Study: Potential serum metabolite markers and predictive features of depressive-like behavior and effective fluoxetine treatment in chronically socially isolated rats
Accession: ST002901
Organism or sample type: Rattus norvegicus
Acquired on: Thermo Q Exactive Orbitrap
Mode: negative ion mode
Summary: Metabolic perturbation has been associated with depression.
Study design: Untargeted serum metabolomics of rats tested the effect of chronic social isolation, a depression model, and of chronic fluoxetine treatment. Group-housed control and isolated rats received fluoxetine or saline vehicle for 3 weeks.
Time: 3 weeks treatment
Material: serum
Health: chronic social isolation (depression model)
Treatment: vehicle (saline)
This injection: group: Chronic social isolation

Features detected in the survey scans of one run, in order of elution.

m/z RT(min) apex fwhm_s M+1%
136.941 15.80 1.4e4 13 -
264.872 15.80 1.0e4 17 -
229.937 15.80 1.0e4 26 -
232.923 15.80 9.4e3 13 -
139.052 15.80 8.4e3 23 -
196.922 15.80 7.4e3 43 -
146.940 15.85 5.3e5 20 1
101.025 15.85 2.9e5 36 -
231.932 15.85 2.1e5 46 -
98.957 15.85 1.5e5 16 -
159.880 15.85 1.4e5 13 -
102.950 15.85 1.4e5 26 -
192.929 15.85 1.1e5 23 -
216.910 15.85 9.1e4 13 -
336.859 15.85 7.0e4 16 -
164.948 15.85 6.9e4 20 -
196.885 15.85 4.6e4 13 -
187.943 15.85 3.9e4 43 -
125.874 15.85 3.8e4 13 -
122.895 15.85 3.3e4 20 -
90.934 15.85 2.9e4 20 -
152.896 15.85 2.5e4 17 -
97.960 15.85 2.4e4 13 -
148.920 15.85 2.3e4 20 -
164.936 15.85 2.0e4 16 -
191.929 15.85 1.7e4 20 -
181.938 15.85 1.7e4 17 -
297.120 15.85 1.5e4 13 -
154.920 15.85 1.5e4 17 -
207.919 15.85 1.3e4 20 -
147.940 15.85 1.2e4 23 -
241.916 15.85 1.2e4 16 -
186.857 15.85 1.0e4 13 -
160.955 15.85 9.4e3 23 -
191.020 15.85 9.1e3 20 -
136.911 15.85 9.1e3 106 -
175.026 15.85 7.7e3 116 -
182.897 15.85 7.6e3 33 -
203.104 15.91 5.5e4 13 -
186.930 15.91 3.0e4 20 -
216.894 15.91 1.9e4 36 -
232.932 15.91 1.9e4 43 -
254.917 15.91 1.6e4 20 -
77.016 15.91 1.5e4 16 -
127.005 15.91 9.1e3 20 -
126.937 15.96 4.8e5 146 -
187.121 15.96 3.5e5 17 8
129.057 15.96 2.7e5 40 -
274.141 15.96 2.0e5 13 12
72.993 15.96 5.0e4 388 -
160.898 15.96 3.2e4 139 -
162.895 15.96 2.8e4 139 -
91.029 16.02 2.2e5 79 -
229.953 16.02 1.8e4 43 -
136.052 16.02 1.2e4 17 -
129.937 16.02 1.1e4 139 -
61.988 16.08 5.0e5 13 -
77.015 16.08 1.6e4 27 -
272.089 16.08 7.5e3 63 -
135.031 16.13 2.3e5 50 4
133.015 16.13 1.4e5 16 -
136.053 16.13 1.3e5 13 -
118.042 16.13 1.3e5 16 -
93.047 16.13 1.1e5 16 -
89.047 16.13 7.0e4 16 -
108.058 16.13 6.3e4 13 -
274.011 16.13 6.2e4 23 -
89.033 16.13 4.0e4 33 -
222.038 16.13 2.3e4 16 -
127.041 16.13 1.8e4 165 -
176.045 16.13 1.2e4 20 -
192.933 16.13 1.1e4 129 -
255.987 16.13 1.0e4 16 -
163.041 16.13 9.7e3 172 -
72.009 16.13 8.6e3 13 -
127.005 16.13 7.8e3 20 -
155.060 16.18 5.1e5 16 6
331.113 16.18 4.7e5 16 13
222.050 16.18 3.7e5 16 8
162.071 16.18 3.4e5 13 -
154.070 16.18 3.3e5 16 3
318.143 16.18 3.0e5 13 -
137.037 16.18 2.4e5 13 -
154.057 16.18 2.0e5 16 -
217.058 16.18 1.9e5 16 -
340.125 16.18 1.6e5 13 -
253.987 16.18 1.5e5 16 -
162.077 16.18 1.3e5 13 -
118.082 16.18 1.3e5 16 -
147.031 16.18 1.0e5 20 -
268.055 16.18 7.4e4 13 -
145.052 16.18 6.9e4 288 -
231.061 16.18 6.9e4 17 -
363.051 16.18 5.9e4 13 -
190.040 16.18 5.9e4 20 -
154.074 16.18 5.9e4 13 -
284.002 16.18 5.7e4 16 -
282.005 16.18 5.2e4 16 -
109.042 16.18 4.8e4 27 -
294.990 16.18 4.5e4 16 -
